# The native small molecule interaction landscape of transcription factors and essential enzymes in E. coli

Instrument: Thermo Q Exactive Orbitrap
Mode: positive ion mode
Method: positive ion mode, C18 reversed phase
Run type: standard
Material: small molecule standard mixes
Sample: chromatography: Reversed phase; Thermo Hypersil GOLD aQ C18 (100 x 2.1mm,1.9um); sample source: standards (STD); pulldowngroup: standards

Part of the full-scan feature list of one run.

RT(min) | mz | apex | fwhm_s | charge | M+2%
7.37 | 647.458 | 3.9e5 | 20 | 1 | -
7.39 | 641.633 | 8.2e5 | 65 | - | -
7.39 | 365.321 | 6.5e5 | 6 | - | -
7.39 | 226.951 | 6.5e5 | 4 | - | -
7.39 | 692.522 | 5.4e5 | 125 | 1 | 14
7.39 | 566.212 | 4.7e5 | 7 | 1 | 29
7.40 | 593.598 | 1.7e7 | 19 | 1 | 8
7.42 | 615.580 | 4.6e6 | 19 | 1 | 9
7.42 | 476.198 | 1.6e6 | 5 | 1 | 23
7.42 | 369.122 | 5.5e5 | 5 | 1 | -
7.42 | 459.172 | 4.6e5 | 5 | 1 | -
7.45 | 536.165 | 8.7e5 | 5 | 1 | 27
7.45 | 632.277 | 8.5e5 | 7 | 1 | -
7.56 | 399.347 | 1.6e6 | 71 | - | -
7.56 | 397.349 | 4.3e5 | 64 | - | -
7.61 | 400.350 | 4.2e5 | 70 | - | -
7.64 | 481.473 | 8.3e5 | 8 | 1 | -
7.71 | 641.303 | 1.0e7 | 6 | 1 | 5
7.73 | 646.258 | 3.1e6 | 6 | 1 | 5
7.74 | 343.339 | 6.1e7 | 65 | 1 | 3
7.74 | 329.323 | 1.1e7 | 60 | 1 | 3
7.74 | 639.629 | 5.6e6 | 66 | 1 | -
7.74 | 625.381 | 1.9e6 | 8 | 1 | 9
7.74 | 309.297 | 7.3e5 | 54 | - | -
7.74 | 371.370 | 6.9e5 | 28 | - | -
7.74 | 427.378 | 6.4e5 | 87 | 1 | -
7.74 | 653.644 | 5.5e5 | 26 | - | -
7.74 | 315.307 | 4.5e5 | 67 | - | -
7.76 | 550.217 | 4.6e6 | 6 | 1 | 31
7.76 | 533.190 | 4.3e5 | 6 | 1 | 29
7.76 | 555.172 | 4.0e5 | 5 | 1 | 32
7.79 | 610.184 | 1.5e6 | 5 | 1 | 37
7.85 | 660.308 | 3.9e6 | 5 | 1 | 5
7.85 | 682.290 | 1.7e6 | 5 | 1 | -
7.85 | 970.613 | 5.0e5 | 5 | 1 | -
8.10 | 509.504 | 8.1e6 | 6 | 1 | 6
8.10 | 531.486 | 2.2e6 | 6 | 1 | 7
8.10 | 345.345 | 1.5e6 | 65 | - | -
8.10 | 365.321 | 7.6e5 | 15 | - | -
8.10 | 684.203 | 6.1e5 | 6 | 1 | 40
8.10 | 226.951 | 5.6e5 | 6 | - | -
8.12 | 624.236 | 1.9e6 | 6 | 1 | 37
8.17 | 669.334 | 7.0e6 | 6 | 1 | 7
8.17 | 674.289 | 2.5e6 | 6 | 1 | 6
8.27 | 365.321 | 7.6e5 | 6 | 1 | -
8.30 | 663.453 | 1.9e8 | 7 | 1 | 11
8.30 | 685.435 | 2.8e7 | 7 | 1 | 11
8.30 | 764.573 | 1.0e7 | 7 | 1 | 14
8.30 | 721.505 | 8.0e6 | 6 | 1 | 11
8.30 | 973.758 | 6.6e6 | 5 | 1 | 28
8.30 | 708.510 | 5.9e6 | 6 | 1 | 12
8.30 | 750.557 | 4.7e6 | 7 | 1 | 13
8.30 | 736.541 | 4.3e6 | 7 | 1 | 15
8.30 | 607.390 | 2.6e6 | 7 | 1 | 12
8.30 | 694.495 | 2.1e6 | 6 | 1 | 12
8.30 | 311.312 | 1.9e6 | 10 | 1 | -
8.30 | 680.479 | 1.5e6 | 7 | 1 | 14
8.30 | 763.378 | 8.5e5 | 6 | 1 | 41
8.30 | 731.489 | 7.1e5 | 6 | 1 | -
8.30 | 327.077 | 6.9e5 | 6 | 1 | -
8.30 | 790.401 | 6.9e5 | 6 | 1 | 21
8.30 | 836.407 | 5.0e5 | 7 | 1 | 24
8.37 | 328.339 | 7.3e5 | 47 | - | -
8.37 | 523.519 | 6.8e5 | 8 | 1 | -
8.52 | 698.255 | 4.6e5 | 6 | 1 | 42
8.64 | 810.493 | 7.9e5 | 22 | - | -
8.66 | 281.294 | 7.3e5 | 8 | 1 | -
8.67 | 537.535 | 1.2e8 | 8 | 1 | 7
8.67 | 559.517 | 3.5e7 | 8 | 1 | 7
8.67 | 282.278 | 2.9e6 | 9 | 1 | 2
8.67 | 595.587 | 2.8e6 | 9 | 1 | 8
8.67 | 582.592 | 2.8e6 | 8 | 1 | 9
8.67 | 610.624 | 1.3e6 | 10 | 1 | 8
8.67 | 847.840 | 5.3e5 | 8 | 1 | 32
8.69 | 637.461 | 4.6e5 | 10 | 1 | -
8.71 | 809.490 | 2.0e6 | 22 | - | -
8.72 | 814.445 | 9.0e5 | 21 | - | -
8.74 | 697.365 | 1.9e6 | 7 | 1 | 8
8.74 | 702.320 | 8.0e5 | 7 | 1 | -
8.83 | 365.321 | 4.9e5 | 5 | - | -
9.02 | 551.551 | 1.5e6 | 9 | 1 | 8
9.02 | 573.533 | 4.0e5 | 9 | 1 | 10
9.17 | 621.630 | 4.1e5 | 17 | 1 | -
9.33 | 837.522 | 5.7e5 | 29 | 1 | 12
9.43 | 565.566 | 1.0e8 | 9 | 1 | 8
9.43 | 587.548 | 3.3e7 | 9 | 1 | 8
9.43 | 623.619 | 4.9e6 | 9 | 1 | 9
9.43 | 610.624 | 4.0e6 | 9 | 1 | 7
9.43 | 638.655 | 2.2e6 | 9 | 1 | 9
9.43 | 282.278 | 1.4e6 | 12 | 1 | -
9.43 | 310.309 | 1.0e6 | 10 | - | -
9.43 | 652.671 | 4.9e5 | 9 | 1 | -
9.43 | 596.610 | 4.0e5 | 9 | 1 | -
9.55 | 226.951 | 8.7e5 | 6 | - | -
